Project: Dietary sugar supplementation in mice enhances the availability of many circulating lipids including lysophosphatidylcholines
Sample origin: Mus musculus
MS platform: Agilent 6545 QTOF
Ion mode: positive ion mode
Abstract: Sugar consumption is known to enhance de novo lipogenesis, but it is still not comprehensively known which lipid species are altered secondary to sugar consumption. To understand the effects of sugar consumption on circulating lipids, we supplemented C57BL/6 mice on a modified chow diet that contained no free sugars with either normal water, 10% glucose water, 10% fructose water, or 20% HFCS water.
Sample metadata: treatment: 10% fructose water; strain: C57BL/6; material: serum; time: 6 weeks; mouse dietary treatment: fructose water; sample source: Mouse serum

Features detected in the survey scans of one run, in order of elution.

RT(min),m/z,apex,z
18.85,754.4,6.9e2,-
18.85,520.5,4.0e2,-
18.86,738.6,9.3e2,-
18.86,781.6,7.3e2,-
18.86,944.7,5.8e2,-
18.86,794.6,5.3e2,-
18.87,792.6,1.7e3,-
18.87,770.4,5.4e2,1
18.87,608.4,4.9e2,-
18.90,532.5,4.1e2,-
18.91,575.4,1.0e3,1
18.91,1259.9,3.9e2,1
18.91,660.6,9.2e2,-
18.91,808.7,6.9e2,-
18.91,744.6,3.9e2,-
18.92,665.5,1.3e3,1
18.92,597.4,1.0e3,-
18.93,1221.9,4.5e2,1
18.94,575.4,9.6e2,-
18.94,799.7,5.2e2,-
18.94,744.6,4.6e2,-
18.94,662.5,4.5e2,-
18.95,588.5,1.2e3,1
18.95,548.5,3.7e2,-
18.95,830.6,2.0e3,1
18.95,808.7,8.6e2,1
18.95,566.6,5.3e2,1
18.95,760.6,4.2e2,-
18.96,624.5,9.3e2,1
18.96,610.2,4.4e2,-
18.96,716.4,3.6e2,-
18.97,805.6,4.1e2,-
18.97,719.6,3.4e2,-
18.98,744.5,3.9e2,-
19.00,808.7,5.8e2,-
19.00,782.6,4.1e2,-
19.02,611.5,6.5e2,-
19.02,631.5,6.2e2,-
19.02,220.9,5.4e2,-
19.03,703.5,4.1e2,-
19.04,242.9,5.5e2,-
19.05,610.5,1.1e3,-
19.05,744.6,3.9e2,-
19.05,264.9,3.8e2,-
19.05,845.7,3.7e2,-
19.06,761.6,3.9e2,-
19.07,757.5,3.8e2,-
19.08,866.7,1.2e3,1
19.08,844.7,8.0e2,-
19.10,766.6,8.8e2,-
19.10,840.7,5.2e2,-
19.11,744.5,4.9e2,-
19.11,159.0,3.9e2,-
19.11,831.6,3.5e2,-
19.12,339.3,4.2e2,-
19.13,779.7,8.9e2,1
19.14,674.6,8.6e2,1
19.15,826.6,1.8e3,1
19.15,657.5,1.3e3,1
19.15,714.6,1.3e3,-
19.15,337.3,4.4e2,-
19.15,789.6,4.3e2,-
19.15,782.6,4.1e2,1
19.15,848.5,7.5e2,1
19.15,388.4,7.2e2,-
19.15,551.4,6.7e2,-
19.15,810.6,5.0e2,-
19.15,589.4,4.7e2,-
19.15,847.8,4.1e2,-
19.16,370.4,9.9e2,-
19.16,568.5,6.7e2,-
19.16,601.5,6.1e2,-
19.16,569.5,4.8e2,-
19.16,793.8,3.9e2,-
19.17,183.1,8.6e2,-
19.17,595.5,6.1e2,-
19.20,848.6,4.0e2,-
19.21,716.4,4.9e2,-
19.22,766.6,6.6e2,-
19.24,288.9,3.5e2,-
19.25,779.8,8.2e2,-
19.27,675.6,7.3e2,-
19.28,714.6,2.0e3,1
19.28,674.6,1.0e3,-
19.29,779.8,1.4e3,1
19.29,564.4,7.7e2,1
19.29,850.7,1.0e3,1
19.29,825.7,5.2e2,-
19.29,782.6,4.8e2,-
19.29,701.5,3.7e2,-
19.30,792.6,8.2e2,1
19.31,818.7,1.2e3,1
19.32,850.6,8.3e2,1
19.32,796.7,4.7e2,-
19.33,828.6,1.4e3,1
19.34,741.5,1.9e3,1
19.34,824.6,6.8e2,-
19.34,806.7,5.7e2,-
19.34,770.7,3.7e2,-
19.34,748.5,3.5e2,-
19.34,792.6,1.0e3,1
19.34,766.6,5.4e2,-
19.34,810.6,3.6e2,-
19.37,388.4,1.4e3,1
19.38,765.6,1.6e3,-
19.39,730.6,4.1e2,-
19.39,739.5,3.8e2,-
19.40,766.6,4.5e2,-
19.41,573.4,3.5e2,-
19.42,744.6,1.1e3,-
19.43,802.6,9.4e2,1
19.43,892.5,4.6e2,-
19.43,824.7,4.6e2,-
19.44,780.6,1.6e3,1
19.44,920.6,5.2e2,-
19.44,903.7,7.6e2,1
19.44,402.4,6.6e2,-
19.44,788.6,4.0e2,-
19.45,744.6,1.7e3,-
19.45,670.5,3.7e2,-
19.46,808.7,7.1e2,-
19.47,787.7,9.2e2,1
19.47,668.7,4.3e2,-
19.47,567.6,3.7e2,-
19.48,822.6,6.2e2,1
19.48,848.7,5.8e2,1
19.48,609.6,4.4e2,-
19.48,638.6,3.9e2,-
19.49,732.6,5.0e2,-
19.49,757.5,3.7e2,-
19.50,587.5,2.2e3,1
19.50,548.5,6.0e2,-
19.50,809.7,4.9e2,-
19.51,787.7,9.7e2,-
19.51,818.6,5.3e2,-
19.53,744.6,1.9e3,-
19.54,790.6,4.3e2,-
19.55,429.4,1.2e3,-
19.55,585.4,5.5e2,-
19.55,766.6,4.2e2,-
19.56,544.5,3.5e2,-
19.57,430.4,9.4e2,-
19.57,549.4,9.3e2,-
19.57,768.6,3.5e2,-
19.58,847.8,8.3e2,-
19.58,739.5,3.7e2,-
19.58,854.7,3.7e2,-
19.58,529.5,3.5e2,-
19.59,826.6,7.0e2,1
19.59,816.7,4.3e2,-
19.59,756.6,3.6e2,-
19.60,804.6,1.3e3,1
19.61,616.5,5.6e2,-
19.62,748.5,3.5e2,-
19.63,685.5,4.1e2,-
19.64,759.6,8.0e2,1
19.64,739.6,4.2e2,-
19.67,227.0,4.8e2,-
19.70,665.6,6.5e2,-
19.72,664.6,8.7e2,-
19.72,849.6,5.4e2,-
19.72,936.6,4.1e2,-
19.72,678.6,3.6e2,-
19.73,716.4,3.5e2,-
19.73,792.7,1.2e3,-
19.73,648.6,3.9e2,-
19.74,591.5,9.7e2,-
19.74,900.7,6.9e2,1
19.75,848.6,1.1e3,1
19.75,897.8,7.7e2,1
19.75,911.8,5.1e2,-
19.75,780.6,4.5e2,-
19.75,917.6,4.4e2,-
19.75,630.6,4.4e2,-
19.76,793.7,6.4e2,1
19.76,890.6,4.0e2,-
19.77,758.6,7.8e2,1
19.77,891.6,5.1e2,-
19.77,788.6,3.6e2,-
19.78,766.6,7.0e2,1
19.79,767.6,6.3e2,-
19.79,766.6,5.1e2,-
19.79,402.4,4.6e2,-
19.79,871.8,4.5e2,-
19.80,820.7,6.9e2,-
19.80,822.6,5.1e2,1
19.80,816.7,3.9e2,-
19.82,763.6,4.0e2,-
19.82,838.7,4.0e2,-
19.82,351.2,3.5e2,-
19.83,430.4,7.6e2,-
19.83,578.5,3.8e2,-
19.83,768.6,3.6e2,-
19.83,684.6,3.5e2,-
19.83,612.6,2.0e3,1
19.83,429.4,7.8e2,-
19.83,633.5,6.6e2,-
19.83,757.5,5.4e2,-
19.83,766.7,4.7e2,-
19.84,736.6,1.5e3,1
19.84,704.6,5.4e2,-
19.84,484.4,4.4e2,-
19.84,667.5,4.1e2,-
19.84,874.6,3.9e2,-
19.85,529.5,7.7e2,1
19.85,703.6,7.4e2,-
19.87,686.2,6.7e2,-
19.87,717.5,6.1e2,-
19.87,787.5,4.9e2,-
19.87,596.5,4.6e2,-
19.88,744.6,1.6e3,1
19.88,685.2,8.6e2,-
19.88,634.6,4.0e2,-
19.89,159.0,4.4e2,-
19.90,684.2,1.3e3,-
19.90,620.6,9.8e2,1
19.92,659.5,1.3e3,-
19.92,283.3,7.8e2,-
19.93,339.3,1.5e3,1
19.93,603.5,1.2e3,1
19.93,691.6,4.2e2,-
19.93,626.4,4.1e2,-
19.94,603.5,9.5e2,1
19.94,604.5,4.8e2,-
19.94,672.4,3.5e2,-
19.95,678.6,1.2e3,1
19.95,625.4,8.5e2,-
19.95,820.7,5.2e2,-
19.95,209.1,4.8e2,-
19.96,832.7,7.9e2,-
19.96,690.6,6.7e2,-
19.96,642.6,4.3e2,-
19.97,719.6,1.0e3,-
19.97,577.5,1.0e3,1
19.97,570.5,9.6e2,-
19.97,765.6,9.2e2,1
19.97,594.6,5.4e2,-
19.97,616.6,5.3e2,-
19.97,575.4,4.6e2,-
19.97,594.5,5.1e2,-
19.97,333.2,3.6e2,-
19.98,615.4,6.4e2,-
19.98,1129.9,4.6e2,1
19.98,666.6,4.2e2,-
19.98,620.6,3.7e2,-
19.99,205.1,2.1e3,1
19.99,575.5,1.4e3,1
19.99,618.6,9.7e2,1
19.99,801.7,8.2e2,1
20.00,167.1,1.8e3,-
20.00,720.6,5.6e2,-
20.00,604.6,4.5e2,-
20.01,150.1,8.8e2,-
20.02,738.6,9.8e2,1
20.02,744.6,1.0e3,-
20.02,736.6,7.0e2,1
20.02,590.5,4.0e2,-
20.03,572.4,8.1e2,-
20.03,604.6,4.1e2,-
20.05,559.5,4.3e2,-
20.06,220.9,4.2e2,-
20.06,654.6,3.8e2,-
20.07,564.4,8.6e2,-
20.07,629.5,3.9e2,-
20.07,682.6,3.8e2,-
20.08,668.6,9.4e2,-
20.09,558.5,9.9e2,-
20.09,529.5,5.9e2,-
20.10,563.4,1.9e3,1
20.10,628.6,9.2e2,-
20.10,765.6,7.5e2,-
20.10,820.7,6.5e2,-
20.10,288.9,4.2e2,-
20.10,223.1,4.2e2,-
20.10,623.5,4.0e2,-
20.11,692.6,2.2e3,1
20.11,646.6,7.5e2,1
20.11,669.6,7.0e2,-
20.11,579.4,4.3e2,-
20.11,242.9,3.7e2,-
20.11,635.5,3.6e2,-
20.12,668.6,1.0e3,-
20.12,711.5,4.7e2,-
20.12,629.6,3.9e2,-
20.12,333.2,3.9e2,-
20.14,806.7,1.7e3,-
20.14,704.5,4.7e2,-
20.15,820.7,8.8e2,-
20.15,351.2,6.0e2,-
20.16,744.6,6.7e2,-
20.17,766.7,4.3e2,-
20.18,687.5,2.4e3,1
20.19,752.7,8.7e2,1
20.19,227.0,5.9e2,-
20.19,484.4,4.1e2,-
20.19,220.9,4.1e2,-
20.22,703.5,3.8e2,-
20.24,744.6,5.7e2,-
20.24,780.7,5.2e2,-
20.24,836.6,4.8e2,-
20.24,852.7,4.5e2,-
20.24,888.7,3.5e2,-
20.27,790.7,8.1e2,1
20.27,703.6,6.0e2,-
20.28,804.7,3.8e2,-
20.30,725.5,1.4e3,1
20.30,757.5,3.6e2,-
20.32,625.5,1.5e3,1
20.32,765.6,8.3e2,-
20.32,737.6,6.6e2,-
20.32,690.6,6.1e2,-
20.32,605.5,5.2e2,-
20.34,806.7,1.9e3,1
20.35,736.6,1.1e3,-
20.35,704.5,4.1e2,-
20.36,220.9,4.3e2,-
20.37,765.6,6.8e2,-
20.37,666.6,6.1e2,-
20.38,283.3,7.9e2,-
20.38,1079.9,6.5e2,1
20.39,221.1,3.5e2,-
20.41,769.6,5.0e2,-
20.41,656.6,4.9e2,-
20.41,766.5,3.5e2,-
20.43,601.5,6.8e2,-
20.43,654.6,5.1e2,-
20.44,815.7,9.4e2,1
20.44,771.6,4.6e2,1
20.44,242.9,3.5e2,-
20.45,615.6,7.3e2,1
20.45,589.5,4.9e2,-
20.45,594.6,4.7e2,-
20.45,837.7,4.2e2,1
20.46,694.7,7.5e2,1
20.46,766.7,3.5e2,-
20.47,680.7,1.5e3,1
20.47,704.6,5.8e2,-
20.47,617.5,4.6e2,-
20.47,639.5,3.6e2,-
20.48,593.6,9.7e2,-
20.51,701.5,4.0e2,-
20.52,687.5,7.6e2,-
20.52,744.5,3.6e2,-
20.55,719.6,9.1e2,1
20.56,672.5,4.6e2,-
20.56,752.7,4.6e2,-
20.56,416.4,3.9e2,-
20.56,220.9,3.8e2,-
20.57,716.4,4.0e2,-
20.57,678.5,3.6e2,-
20.58,672.5,7.0e2,-
20.59,473.4,4.3e2,-
20.60,671.5,1.7e3,1
20.60,677.5,7.5e2,-
20.61,687.5,1.2e3,-
20.61,666.6,8.7e2,1
20.61,288.9,3.5e2,-
20.61,836.7,1.1e3,-
20.63,850.7,4.7e2,1
20.63,593.5,4.3e2,-
20.64,614.6,3.9e2,-
20.65,619.5,1.4e3,1
20.65,919.7,3.8e2,-
20.65,899.8,3.6e2,-
20.66,658.6,4.2e2,-
20.66,902.7,3.5e2,-
20.68,802.6,5.3e2,-
20.69,816.7,6.6e2,-
20.70,639.5,4.6e2,-
20.70,646.5,3.5e2,-
20.72,747.6,4.1e2,-
20.72,817.7,3.9e2,-
20.73,645.5,1.0e3,-
20.73,792.7,7.6e2,-
20.74,640.6,4.4e2,-
20.74,767.5,4.4e2,-
20.75,725.5,9.6e2,1
20.75,746.6,6.4e2,-
20.75,762.2,5.6e2,-
20.77,722.6,1.5e3,1
20.78,749.7,1.0e3,-
20.79,672.6,1.0e3,-
20.79,627.5,4.0e2,-
20.80,750.7,9.2e2,-
20.80,790.7,4.9e2,1
20.80,692.7,4.8e2,-
20.80,744.5,4.5e2,-
20.80,676.6,3.5e2,-
20.81,722.6,2.1e3,1
20.81,429.4,4.2e2,-
20.81,284.3,3.7e2,-
20.83,806.7,1.7e3,1
20.83,686.6,7.6e2,-
20.83,1375.2,4.9e2,1
20.84,687.6,1.4e3,1
20.84,723.6,1.1e3,-
20.84,729.6,1.1e3,-
20.84,710.7,6.9e2,-
20.85,700.6,4.2e2,-
20.85,704.6,2.4e3,-
